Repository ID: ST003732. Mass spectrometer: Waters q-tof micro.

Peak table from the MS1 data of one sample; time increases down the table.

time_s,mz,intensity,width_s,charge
244,726.510,2.8e3,3,-
244,847.601,2.5e3,3,-
244,725.570,2.4e3,1,-
244,754.569,1.5e3,3,-
244,736.585,8.4e3,3,1
244,794.504,4.3e3,4,1
244,800.558,1.7e3,4,-
244,812.596,1.6e3,1,-
245,831.570,1.0e4,10,-
245,846.534,7.0e3,11,1
245,768.528,4.5e3,1,-
245,676.493,3.7e3,3,-
245,910.549,3.2e3,3,1
245,842.568,1.9e3,4,1
245,630.545,1.8e3,2,-
245,787.540,1.8e3,1,-
245,773.525,1.7e3,3,-
245,813.540,1.5e3,2,-
245,760.510,2.8e3,5,-
245,718.583,8.1e3,2,-
245,793.551,6.1e3,3,-
245,728.554,3.4e3,3,-
245,607.391,3.1e3,3,1
245,873.546,2.2e3,10,1
245,816.602,2.1e3,2,-
245,831.689,1.8e3,2,-
246,846.596,4.6e3,4,-
246,738.542,3.3e3,3,1
246,715.561,2.8e3,1,-
246,712.522,2.5e3,2,-
246,747.554,2.1e3,1,-
246,848.542,1.7e3,5,-
246,824.538,1.4e3,2,-
246,793.587,9.1e3,3,-
246,702.553,3.4e3,2,-
246,750.594,2.0e3,3,-
246,818.605,3.5e3,3,1
246,798.541,1.9e3,3,1
246,862.540,1.4e3,1,-
246,708.265,5.6e3,3,-
246,817.561,3.1e3,3,-
246,824.547,1.6e3,3,-
246,623.323,1.4e3,2,-
246,766.529,7.8e3,1,-
246,605.316,7.5e3,3,1
246,814.581,3.2e3,4,-
246,710.262,3.0e3,3,-
246,713.554,2.6e3,2,-
246,724.519,2.3e3,4,-
246,417.158,2.2e3,3,-
246,840.617,1.7e3,6,-
246,810.514,1.4e3,3,-
247,820.519,7.3e3,5,1
247,762.597,3.7e3,3,-
247,338.342,3.1e3,7,1
247,622.482,2.5e3,2,-
247,703.499,1.8e3,3,-
247,814.592,1.8e3,2,-
247,743.576,6.0e3,5,-
247,688.520,2.1e3,2,-
247,840.597,1.9e3,2,-
247,897.568,1.7e3,2,-
247,774.513,1.5e3,2,-
247,688.504,1.6e3,2,-
247,862.552,1.4e3,2,-
247,409.382,3.1e3,2,-
247,898.557,3.0e3,5,1
247,678.542,2.9e3,4,-
247,861.618,2.3e3,3,-
247,191.181,2.2e3,2,-
247,763.604,2.0e3,3,-
247,722.575,1.9e3,3,1
247,829.669,1.8e3,3,-
247,728.568,1.6e3,2,-
247,816.567,5.0e3,2,-
247,715.536,3.2e3,2,-
247,762.515,1.9e3,4,1
247,729.549,1.8e3,2,-
248,861.597,2.2e3,2,-
248,858.515,1.7e3,3,-
248,750.563,4.8e3,2,1
248,735.507,4.3e3,2,-
248,615.534,4.2e3,4,1
248,778.590,2.4e3,2,-
248,544.456,2.0e3,2,1
248,847.604,1.7e3,2,1
248,552.502,1.4e3,3,-
248,876.572,1.4e3,3,-
248,788.554,1.1e4,3,1
248,814.568,3.5e3,2,1
248,822.590,3.0e3,3,-
248,857.583,2.7e3,2,-
248,816.605,2.3e3,1,-
248,774.535,2.2e3,7,-
248,773.569,2.1e3,1,-
248,770.498,2.0e3,1,-
248,822.523,1.9e3,5,-
248,796.512,1.7e3,3,-
248,724.520,1.5e3,2,-
248,848.557,1.4e3,1,-
249,586.438,9.5e3,2,1
249,786.519,3.7e3,3,-
249,812.612,2.1e3,2,-
249,747.562,2.1e3,2,-
249,679.550,1.9e3,2,-
249,819.583,1.9e3,1,-
249,886.546,1.9e3,3,-
249,551.503,3.9e3,3,1
249,859.525,3.8e3,3,1
249,720.545,3.6e3,4,-
249,882.598,1.9e3,3,-
249,676.544,1.5e3,2,-
249,812.532,7.3e3,3,-
249,752.552,7.2e3,2,-
249,676.525,3.6e3,3,1
249,813.518,2.6e3,3,-
249,744.483,2.5e3,3,-
249,787.507,2.2e3,3,-
249,818.564,1.9e3,2,-
250,880.589,1.0e4,7,1
250,778.559,4.8e3,2,1
250,930.608,8.6e3,3,1
250,820.586,7.4e3,2,-
250,623.503,6.5e3,3,1
250,649.520,5.7e3,4,1
250,793.542,4.3e3,3,-
250,925.508,1.9e3,2,-
250,341.305,4.3e3,3,-
250,583.325,2.7e3,3,1
251,816.554,7.0e3,4,1
251,818.574,2.3e3,1,-
251,645.548,1.4e3,2,1
251,707.171,5.4e3,1,-
251,707.033,4.5e3,1,-
251,707.317,1.9e3,2,-
251,708.461,1.8e3,2,-
251,686.565,1.4e3,2,-
252,862.626,8.4e3,3,-
252,705.351,4.7e3,1,-
252,931.627,2.2e3,1,-
252,705.481,2.1e3,2,-
252,702.549,2.0e3,4,-
252,767.545,4.2e3,3,-
252,685.563,3.2e3,3,-
252,704.356,3.0e3,2,-
252,704.502,2.5e3,3,3
252,704.712,1.7e3,3,-
252,704.637,4.6e3,1,-
252,724.530,3.0e3,3,-
252,703.202,1.5e3,2,-
252,371.263,1.4e3,2,-
253,492.478,4.8e3,2,1
253,793.585,2.5e3,2,-
253,690.543,2.2e3,3,1
253,910.634,1.4e3,2,-
253,786.582,4.4e3,3,-
253,732.251,1.7e3,2,-
253,847.608,1.4e3,3,-
253,805.555,3.0e3,3,-
254,812.598,4.3e3,4,-
254,714.503,2.5e3,2,-
254,737.550,2.4e3,2,-
254,734.154,2.4e3,2,3
254,734.211,5.6e3,1,-
254,733.353,4.4e3,2,2
254,732.191,1.9e3,2,-
254,808.872,1.5e3,2,-
254,778.546,1.4e3,2,-
254,716.558,6.9e3,6,-
254,733.619,5.8e3,3,-
254,765.534,2.7e3,3,-
254,732.302,1.8e3,1,-
254,837.614,5.5e3,5,-
254,733.284,1.8e3,3,-
255,737.568,2.4e3,3,-
255,856.583,2.3e3,2,1
255,846.615,1.4e3,1,-
255,751.531,2.4e3,2,-
255,759.722,1.8e3,1,-
255,678.544,9.1e3,3,1
255,830.569,6.8e3,6,1
255,717.565,3.3e3,7,-
255,752.526,2.9e3,3,1
256,759.229,8.4e3,2,1
256,760.389,3.3e3,2,-
256,890.577,2.7e3,2,-
256,759.383,2.5e3,2,-
256,759.489,1.4e3,2,3
256,742.571,7.3e3,4,1
256,759.874,2.6e3,2,-
256,778.556,1.8e3,2,-
256,714.502,1.7e3,2,-
256,551.504,1.0e4,3,1
256,768.576,5.6e3,2,-
256,536.505,5.2e3,2,1
256,797.524,2.6e3,2,-
256,339.289,1.9e3,2,-
256,758.351,1.5e3,3,-
256,630.554,6.0e3,6,1
256,793.586,5.6e3,3,1
256,812.559,5.5e3,3,1
256,757.553,3.8e3,5,-
256,804.537,1.5e3,2,1
257,772.517,3.2e3,4,-
257,806.615,2.0e3,2,-
257,907.608,1.9e3,3,-
257,732.381,1.6e3,1,-
257,757.593,1.4e3,2,-
257,796.521,6.2e3,6,-
257,775.547,2.6e3,3,-
257,752.536,2.5e3,3,-
257,743.582,2.1e3,2,-
257,771.589,2.0e3,1,-
257,768.591,2.7e3,1,-
257,774.540,2.6e3,4,-
257,732.430,1.8e3,2,-
257,770.509,7.0e3,4,-
257,858.602,3.0e3,4,1
257,865.577,2.3e3,3,-
257,837.619,2.2e3,3,-
257,715.538,1.7e3,1,-
257,857.580,1.4e3,5,-
258,771.515,6.9e3,4,-
258,1133.820,3.0e3,4,-
258,1134.321,1.8e3,3,-
258,848.541,1.7e3,6,1
258,822.527,2.5e3,2,-
258,1146.829,2.4e3,3,2
258,751.531,2.4e3,2,-
258,641.551,2.3e3,7,-
258,885.545,2.0e3,3,1
258,726.550,1.8e3,2,1
258,856.576,1.6e3,2,-
258,714.539,6.3e3,2,1
258,731.579,5.5e3,2,-
258,862.625,4.6e3,3,-
258,702.540,2.3e3,3,-
258,797.516,2.3e3,2,-
258,812.542,5.6e3,9,-
258,714.543,5.6e3,3,1
258,798.583,2.6e3,3,-
258,763.571,2.2e3,3,-
258,1133.321,1.9e3,5,-
258,794.551,1.6e3,2,-
258,734.350,1.4e3,3,-
258,846.602,1.1e4,3,1
258,798.592,3.4e3,5,-
258,725.539,3.1e3,3,-
258,661.527,2.8e3,3,1
258,1146.320,2.4e3,5,2
258,899.605,2.1e3,3,1
259,884.617,8.2e3,2,1
259,733.057,3.8e3,4,-
259,737.555,2.6e3,2,-
259,865.569,1.9e3,2,-
259,1159.332,1.7e3,2,2
259,816.552,6.6e3,2,-
259,813.545,2.9e3,4,-
259,724.528,4.2e3,2,-
259,639.570,2.1e3,3,-
259,798.522,1.7e3,2,-
259,613.554,1.6e3,2,-
259,777.536,1.4e3,4,-
259,568.486,1.4e3,2,-
259,733.475,1.8e3,2,-
260,640.586,8.0e3,3,1
260,598.486,7.2e3,2,-
260,615.536,7.0e3,3,1
260,737.534,4.1e3,3,-
260,342.246,2.1e3,3,-
260,759.379,1.7e3,4,2
260,880.609,1.7e3,2,-
260,710.513,1.0e4,3,1
260,759.083,8.6e3,3,-
260,759.229,5.9e3,3,-
260,760.387,2.3e3,2,-
261,758.473,4.1e3,3,-
261,523.465,1.6e3,2,-
261,1160.330,1.5e3,2,-
261,875.560,1.5e3,4,1
261,664.492,6.6e3,3,1
261,842.571,3.9e3,3,1
261,795.555,2.2e3,2,-
261,824.598,1.9e3,2,-
261,804.563,1.5e3,2,-
261,889.599,1.5e3,1,-
261,736.580,9.0e3,2,1
261,758.425,2.0e3,1,-
261,790.591,2.0e3,1,-
262,756.556,2.3e3,2,-
262,785.037,4.0e3,2,-
262,666.604,2.0e3,2,1
262,804.547,1.5e3,3,-
262,763.536,6.8e3,19,-
262,743.530,6.2e3,3,-
262,651.535,5.3e3,4,1
262,743.595,3.5e3,2,-
262,723.550,2.1e3,1,-
262,778.539,4.5e3,3,1
262,719.539,2.4e3,1,-
262,758.396,1.5e3,2,-
263,771.573,9.7e3,5,-
263,790.539,4.2e3,4,-
263,693.512,1.7e3,2,-
263,785.508,1.5e3,2,-
263,814.563,8.1e3,1,1
263,712.488,3.2e3,3,-
263,837.618,2.8e3,3,-
263,758.490,2.1e3,3,-
263,842.638,2.0e3,1,-
263,856.568,1.6e3,2,-
263,887.613,1.4e3,2,-
263,804.497,2.1e3,2,-
263,863.560,1.5e3,4,-
263,840.570,4.2e3,9,-
263,790.573,2.8e3,1,-
263,784.498,2.5e3,4,-
263,795.553,2.1e3,1,-
263,339.291,1.6e3,2,-
264,789.538,1.0e4,6,-
264,842.587,1.8e3,2,-
264,830.565,5.7e3,3,1
264,837.548,4.3e3,12,-
264,930.609,2.6e3,3,1
264,764.524,2.0e3,3,-
264,887.630,1.7e3,2,1
264,790.593,1.7e3,2,-
264,931.604,1.5e3,2,-
264,685.563,1.4e3,2,-
264,730.577,1.1e4,3,-
264,653.552,9.0e3,3,1
264,738.516,8.5e3,3,1
264,718.594,7.5e3,3,-
264,762.594,6.1e3,3,-
264,913.581,3.8e3,2,1
264,824.605,3.6e3,4,-
264,739.547,1.6e3,3,-
264,857.594,1.5e3,4,-
264,743.573,8.5e3,4,-
264,763.607,1.7e3,2,-
264,842.559,1.5e3,1,-
264,756.589,2.7e3,5,-
264,864.640,2.4e3,2,1
264,737.529,1.8e3,3,-
265,911.563,4.2e3,3,1
265,777.561,3.2e3,1,-
266,518.493,4.8e3,2,1
266,512.505,4.7e3,2,-
266,185.078,1.7e3,4,-
266,705.862,9.9e3,1,-
266,364.262,9.8e3,3,1
266,508.283,8.1e3,3,1
266,385.274,6.5e3,3,-
266,706.020,3.2e3,1,-
266,840.561,2.5e3,2,-
266,856.591,2.5e3,2,-
266,797.528,2.5e3,3,-
266,633.528,2.2e3,4,-
266,705.832,2.8e3,1,-
266,787.496,1.4e3,1,-
266,771.590,2.1e3,2,-
266,651.537,1.9e3,7,-
266,390.278,1.5e3,3,-
266,513.509,1.4e3,2,-
266,698.508,1.7e3,2,-
267,856.580,2.4e3,5,1
267,764.539,3.6e3,3,-
267,777.572,3.4e3,1,-
267,848.624,2.8e3,1,-
267,386.275,1.6e3,3,-
267,796.520,4.7e3,4,-
267,488.481,1.9e3,3,-
267,656.559,1.9e3,2,-
267,842.570,5.5e3,3,1
267,641.551,4.3e3,2,1
267,617.551,3.1e3,2,1
267,821.611,1.9e3,4,-
267,804.550,1.0e4,2,1
267,814.571,9.2e3,2,1
267,771.575,1.9e3,3,-
268,591.537,6.4e3,3,1
268,724.530,5.8e3,3,-
268,784.871,5.6e3,2,-
268,784.735,3.0e3,2,-
268,651.530,1.7e3,3,-
268,784.843,2.2e3,3,1
268,785.037,2.0e3,2,-
268,822.533,5.8e3,2,1
268,840.581,3.1e3,1,1
268,916.597,1.5e3,3,-
268,728.518,1.4e3,1,-
268,770.503,3.0e3,1,-
268,840.568,2.9e3,8,-
268,784.741,2.2e3,2,-
268,851.567,1.9e3,4,-
268,888.645,1.8e3,4,-
268,932.629,1.6e3,3,-
269,784.498,3.3e3,2,-
269,901.581,2.2e3,3,-
269,815.598,1.4e3,3,-
